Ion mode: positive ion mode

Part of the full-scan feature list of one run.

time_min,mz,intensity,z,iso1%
16.29,503.418,1.6e2,-,-
16.30,487.380,1.7e2,-,-
16.31,658.517,1.7e2,-,-
16.31,561.480,1.6e2,-,-
16.31,379.298,1.5e2,-,-
16.32,573.460,1.5e2,-,-
16.33,491.407,1.8e2,-,-
16.34,536.496,1.7e2,-,-
16.35,513.410,1.6e2,-,-
16.35,529.420,1.6e2,-,-
16.35,454.380,1.7e2,-,-
16.36,607.284,4.2e3,1,41
16.36,606.278,9.8e2,-,-
16.37,655.268,1.6e2,1,38
16.39,463.390,1.7e2,-,-
16.40,578.549,1.7e2,-,-
16.40,562.519,1.6e2,-,-
16.41,498.397,1.7e2,-,-
16.43,876.658,1.8e2,1,49
16.43,491.416,1.7e2,-,-
16.44,453.395,1.5e2,-,-
16.45,489.387,2.3e2,-,-
16.45,572.451,2.1e2,-,-
16.45,594.577,1.5e2,-,-
16.45,559.464,1.5e2,-,-
16.46,531.428,1.7e2,-,-
16.46,832.631,2.3e2,1,47
16.46,592.566,1.9e2,-,-
16.46,580.570,1.8e2,-,-
16.46,538.513,1.7e2,-,-
16.47,604.556,1.7e2,-,-
16.47,565.502,1.6e2,-,-
16.49,531.436,1.7e2,-,-
16.51,788.605,2.9e2,1,62
16.51,744.577,3.4e2,1,53
16.52,543.437,1.5e2,-,-
16.53,658.527,1.9e2,-,-
16.53,550.513,1.7e2,-,-
16.53,563.483,1.6e2,-,-
16.53,517.430,1.6e2,-,-
16.53,564.532,1.5e2,-,-
16.54,572.447,1.8e2,-,-
16.54,538.512,1.5e2,-,-
16.55,700.556,4.3e2,-,-
16.55,561.467,1.7e2,-,-
16.55,545.456,1.6e2,-,-
16.55,592.557,1.6e2,-,-
16.56,447.317,5.4e2,-,-
16.56,529.426,1.8e2,-,-
16.57,503.409,1.9e2,-,-
16.57,526.426,1.8e2,-,-
16.57,702.550,1.7e2,-,-
16.57,467.415,1.6e2,-,-
16.57,701.562,2.0e2,-,-
16.57,524.481,1.8e2,-,-
16.58,468.397,1.8e2,-,-
16.58,454.379,1.8e2,-,-
16.58,574.483,1.6e2,-,-
16.58,620.580,1.6e2,-,-
16.59,656.529,4.7e2,1,51
16.59,578.540,1.7e2,-,-
16.59,581.523,1.6e2,-,-
16.60,606.569,1.7e2,-,-
16.60,563.492,1.7e2,-,-
16.61,593.526,1.7e2,-,-
16.61,564.522,1.6e2,-,-
16.62,612.503,4.3e2,1,53
16.62,101.069,4.3e2,-,-
16.62,617.483,1.9e2,1,48
16.62,482.414,1.8e2,-,-
16.62,379.300,1.6e2,-,-
16.63,573.445,2.4e2,-,-
16.63,570.460,2.1e2,-,-
16.63,526.433,2.0e2,-,-
16.64,568.477,3.9e2,1,51
16.64,447.341,2.2e2,-,-
16.64,658.518,2.1e2,-,-
16.64,445.323,1.7e2,-,-
16.64,605.527,1.7e2,-,-
16.65,454.379,1.8e2,-,-
16.66,524.458,3.1e2,-,-
16.66,538.489,2.2e2,-,-
16.66,525.458,2.2e2,-,-
16.66,574.470,2.0e2,-,-
16.66,592.553,1.8e2,-,-
16.66,550.511,1.6e2,-,-
16.67,441.355,2.0e2,-,-
16.67,604.553,1.6e2,-,-
16.68,529.420,2.6e2,-,-
16.68,465.403,1.7e2,-,-
16.68,481.429,1.6e2,-,-
16.68,494.443,1.5e2,-,-
16.69,485.379,2.3e2,-,-
16.69,480.423,2.1e2,-,-
16.70,391.275,1.7e3,-,-
16.70,413.263,5.4e2,1,31
16.70,392.284,5.3e2,-,-
16.70,149.021,4.4e2,-,-
16.70,803.542,3.1e2,-,-
16.70,279.156,2.2e2,1,24
16.70,804.555,1.9e2,-,-
16.70,565.492,1.6e2,-,-
16.70,591.515,1.6e2,-,-
16.70,436.371,1.5e2,-,-
16.70,167.032,1.5e2,-,-
16.70,519.448,1.5e2,-,-
16.71,556.450,1.5e2,-,-
16.72,574.481,2.0e2,-,-
16.73,393.298,3.0e2,-,-
16.73,410.348,1.5e2,-,-
16.73,371.307,2.9e2,-,-
16.73,561.478,1.6e2,-,-
16.73,543.439,1.5e2,-,-
16.74,505.432,1.6e2,-,-
16.76,489.403,1.7e2,-,-
16.76,580.560,1.5e2,-,-
16.76,552.527,1.5e2,-,-
16.77,620.591,1.7e2,-,-
16.77,566.546,1.6e2,-,-
16.78,485.382,1.8e2,-,-
16.79,557.454,1.5e2,-,-
16.79,564.519,1.9e2,-,-
16.79,578.534,1.6e2,-,-
16.81,618.573,1.6e2,-,-
16.82,610.179,1.4e3,1,61
16.82,624.198,2.4e2,1,64
16.82,594.578,1.6e2,-,-
16.83,628.528,1.5e2,-,-
16.84,575.476,1.9e2,-,-
16.86,482.406,1.9e2,-,-
16.87,617.510,1.7e2,-,-
16.87,455.390,1.5e2,-,-
16.88,503.413,2.0e2,-,-
16.89,524.470,2.0e2,-,-
16.89,551.489,1.7e2,-,-
16.89,658.512,1.7e2,-,-
16.89,589.497,1.6e2,-,-
16.89,556.457,1.6e2,-,-
16.89,603.513,1.6e2,-,-
16.90,517.427,1.8e2,-,-
16.90,562.507,1.7e2,-,-
16.90,468.392,1.9e2,-,-
16.90,593.529,1.8e2,-,-
16.90,531.430,1.7e2,-,-
16.90,615.503,1.6e2,-,-
16.90,646.586,1.5e2,-,-
16.91,623.550,1.6e2,-,-
16.92,482.414,1.9e2,-,-
16.93,618.560,1.8e2,-,-
16.94,580.564,1.7e2,-,-
16.95,592.566,1.7e2,-,-
16.95,493.432,1.5e2,-,-
16.95,658.520,2.5e2,-,-
16.95,524.476,2.0e2,-,-
16.96,563.490,1.6e2,-,-
16.97,536.159,1.1e3,1,57
16.98,592.556,1.8e2,-,-
16.98,536.487,1.7e2,-,-
16.99,531.446,1.5e2,-,-
17.00,764.527,4.7e2,1,54
17.00,769.489,2.7e2,-,-
17.00,585.473,2.0e2,-,-
17.00,503.420,1.5e2,-,-
17.03,702.212,1.8e2,-,-
17.03,568.477,1.6e2,-,-
17.04,503.411,2.0e2,-,-
17.04,617.512,1.9e2,-,-
17.04,612.515,1.7e2,-,-
17.04,537.495,1.6e2,-,-
17.05,578.538,2.2e2,-,-
17.05,526.431,2.1e2,-,-
17.05,590.533,2.0e2,-,-
17.05,591.512,1.9e2,-,-
17.05,449.375,1.9e2,-,-
17.05,556.450,1.8e2,-,-
17.05,603.514,1.7e2,-,-
17.05,509.471,1.6e2,-,-
17.06,339.336,1.5e3,-,-
17.06,675.670,1.3e3,1,52
17.06,228.193,2.7e2,1,18
17.06,340.354,2.6e2,-,-
17.06,321.311,2.4e2,-,-
17.06,601.490,1.9e2,-,-
17.06,589.504,1.8e2,-,-
17.06,648.611,1.7e2,-,-
17.06,477.400,1.7e2,-,-
17.06,569.465,1.6e2,-,-
17.06,520.459,1.6e2,-,-
17.06,338.314,2.5e3,-,-
17.06,338.782,4.8e2,-,-
17.06,338.867,3.5e2,-,-
17.06,507.447,1.9e2,-,-
17.06,557.450,1.8e2,-,-
17.06,512.410,1.7e2,-,-
17.06,560.481,1.6e2,-,-
17.06,555.460,1.6e2,-,-
17.06,627.519,1.6e2,-,-
17.06,480.425,1.5e2,-,-
17.06,645.534,1.5e2,-,-
17.07,573.467,2.1e2,-,-
17.07,503.420,2.0e2,-,-
17.07,489.403,1.9e2,-,-
17.07,535.471,1.9e2,-,-
17.07,521.464,1.9e2,-,-
17.07,634.611,1.8e2,-,-
17.07,522.480,1.7e2,-,-
17.07,633.555,1.6e2,-,-
17.07,597.498,1.6e2,-,-
17.07,515.421,1.5e2,-,-
17.08,479.417,2.2e2,-,-
17.08,607.547,1.9e2,-,-
17.08,600.492,1.9e2,-,-
17.08,493.434,1.8e2,-,-
17.08,543.444,1.8e2,-,-
17.08,590.539,1.8e2,-,-
17.08,577.510,1.7e2,-,-
17.08,534.476,1.7e2,-,-
17.08,659.541,1.7e2,-,-
17.08,494.440,1.7e2,-,-
17.08,627.528,1.6e2,-,-
17.08,587.483,1.6e2,-,-
17.09,484.381,3.0e2,-,-
17.09,614.494,2.7e2,-,-
17.09,592.561,2.1e2,-,-
17.09,441.367,1.8e2,-,-
17.09,438.378,1.5e2,-,-
17.10,606.572,2.3e2,-,-
17.10,563.487,2.3e2,-,-
17.10,640.551,1.5e2,-,-
17.11,528.412,2.6e2,-,-
17.11,572.455,2.5e2,-,-
17.11,461.374,2.0e2,-,-
17.11,576.527,1.9e2,-,-
17.11,536.493,1.8e2,-,-
17.11,560.490,1.6e2,-,-
17.11,518.444,1.6e2,-,-
17.11,440.357,2.7e2,-,-
17.11,578.548,1.8e2,-,-
17.12,557.456,1.9e2,-,-
17.12,527.425,1.8e2,-,-
17.12,547.481,1.7e2,-,-
17.12,622.609,1.6e2,-,-
17.13,595.530,2.2e2,-,-
17.13,604.549,2.1e2,-,-
17.13,468.397,2.0e2,-,-
17.13,517.426,1.9e2,-,-
17.13,485.380,1.8e2,-,-
17.13,608.594,1.8e2,-,-
17.13,672.568,1.7e2,-,-
17.13,515.417,1.7e2,-,-
17.13,455.396,1.7e2,-,-
17.13,700.578,1.5e2,-,-
17.14,656.553,1.8e2,-,-
17.14,607.541,1.8e2,-,-
17.14,549.489,1.7e2,-,-
17.14,512.414,1.7e2,-,-
17.14,628.525,1.6e2,-,-
17.15,102.127,1.9e2,-,-
17.15,618.575,1.9e2,-,-
17.15,634.603,1.7e2,-,-
17.16,590.536,2.1e2,-,-
17.17,586.480,2.0e2,-,-
17.17,603.513,1.6e2,-,-
17.17,523.480,1.6e2,-,-
17.17,563.480,3.5e2,-,-
17.17,564.510,2.7e2,-,-
17.17,614.500,2.5e2,-,-
17.17,562.503,2.1e2,-,-
17.17,602.540,1.6e2,-,-
17.17,535.483,1.5e2,-,-
17.18,572.457,2.5e2,-,-
17.18,609.556,1.7e2,-,-
17.18,588.521,1.6e2,-,-
17.18,546.472,1.5e2,-,-
17.19,538.502,2.0e2,-,-
17.19,548.489,1.9e2,-,-
17.19,465.403,1.8e2,-,-
17.20,578.547,2.0e2,-,-
17.20,615.505,1.9e2,-,-
17.20,585.480,1.8e2,-,-
17.20,495.449,1.6e2,-,-
17.21,396.331,1.6e2,-,-
17.22,594.551,3.0e2,-,-
17.22,564.519,2.2e2,-,-
17.22,503.421,1.9e2,-,-
17.22,531.436,2.1e2,-,-
17.22,566.546,2.0e2,-,-
17.22,485.381,2.0e2,-,-
17.22,455.390,1.6e2,-,-
17.23,570.463,2.6e2,-,-
17.23,592.548,2.3e2,-,-
17.23,580.564,2.1e2,-,-
17.23,531.448,1.8e2,-,-
17.23,473.369,1.8e2,-,-
17.23,632.590,1.7e2,-,-
17.23,509.463,1.6e2,-,-
17.23,506.443,1.5e2,-,-
17.24,482.415,2.2e2,-,-
17.24,581.524,2.1e2,-,-
17.24,468.400,2.0e2,-,-
17.24,628.532,1.9e2,-,-
17.24,542.434,1.8e2,-,-
17.24,495.439,1.8e2,-,-
17.24,524.493,1.7e2,-,-
17.24,601.495,1.7e2,-,-
17.24,584.488,1.6e2,-,-
17.24,499.397,1.5e2,-,-
17.25,562.512,2.0e2,-,-
17.25,622.607,1.9e2,-,-
17.25,574.498,1.8e2,-,-
17.25,536.492,1.8e2,-,-
17.25,632.579,1.7e2,-,-
17.26,550.505,2.3e2,-,-
17.26,571.468,2.2e2,-,-
17.26,594.583,2.0e2,-,-
17.26,658.525,1.7e2,-,-
17.26,559.469,1.6e2,-,-
17.26,662.628,1.5e2,-,-
17.27,535.474,1.6e2,-,-
17.27,642.546,1.6e2,-,-
17.27,423.343,1.6e2,-,-
17.27,631.538,1.5e2,-,-
17.28,526.429,2.1e2,-,-
17.28,586.474,1.6e2,-,-
17.28,515.422,1.6e2,-,-
17.28,599.504,1.6e2,-,-
17.28,646.609,1.5e2,-,-
17.28,493.434,1.8e2,-,-
17.28,481.437,1.6e2,-,-
17.29,620.587,2.1e2,-,-
17.29,519.447,1.9e2,-,-
17.30,576.521,2.0e2,-,-
17.30,600.498,2.0e2,-,-
17.30,622.600,2.0e2,-,-
17.31,527.430,1.7e2,-,-
17.32,419.320,2.0e2,-,-
17.32,498.397,1.9e2,-,-
17.32,561.475,1.9e2,-,-
17.33,594.575,2.2e2,-,-
17.33,563.483,1.9e2,-,-
17.33,496.441,1.9e2,-,-
17.34,566.537,2.1e2,-,-
17.34,672.570,1.7e2,-,-
17.34,601.503,1.6e2,-,-
17.34,543.443,1.6e2,-,-
17.35,483.416,1.8e2,-,-
17.35,646.597,1.5e2,-,-
17.36,357.259,1.7e2,-,-
17.36,521.466,1.6e2,-,-
17.37,764.535,4.7e2,1,46
17.37,750.523,3.0e2,1,64
17.37,507.446,1.9e2,-,-
17.38,763.512,4.2e2,-,-
17.38,663.457,2.7e2,1,56
17.39,708.511,2.3e2,-,-
17.39,602.533,1.8e2,-,-
17.39,465.408,1.8e2,-,-
17.40,562.502,2.0e2,-,-
17.41,549.483,1.9e2,-,-
17.42,618.557,2.0e2,-,-
17.42,523.475,1.5e2,-,-
17.43,529.426,2.3e2,-,-
17.43,620.593,1.9e2,-,-
17.43,602.525,1.8e2,-,-
17.43,700.595,1.8e2,-,-
17.43,634.613,1.7e2,-,-
17.43,547.475,1.6e2,-,-
17.44,578.547,1.8e2,-,-
17.44,521.465,1.7e2,-,-
17.45,590.532,2.0e2,-,-
17.45,548.486,1.6e2,-,-
17.46,552.517,2.1e2,-,-
17.46,485.381,1.9e2,-,-
17.46,702.551,1.7e2,1,72
17.46,659.550,1.6e2,-,-
17.47,564.515,2.1e2,-,-
17.47,816.640,2.1e2,1,51
17.47,574.496,1.7e2,-,-
17.47,702.542,1.6e2,-,-
17.48,772.610,2.6e2,1,52
17.48,614.496,2.4e2,-,-
17.48,549.492,1.7e2,-,-
17.49,519.450,1.7e2,-,-
17.50,548.496,1.6e2,-,-
17.50,728.590,2.8e2,1,53
17.50,605.531,1.8e2,-,-
17.50,532.456,1.6e2,-,-
17.50,646.608,1.5e2,-,-
17.50,556.453,1.5e2,-,-
17.51,529.426,2.3e2,-,-
17.51,624.587,2.0e2,-,-
17.51,549.484,1.7e2,-,-
17.51,547.473,1.6e2,-,-
17.52,620.583,2.0e2,-,-
17.52,758.218,1.9e2,1,77
17.52,576.522,1.9e2,-,-
17.52,441.359,1.8e2,-,-
17.53,684.567,3.1e2,-,-
17.53,592.559,2.0e2,-,-
17.53,591.515,1.8e2,-,-
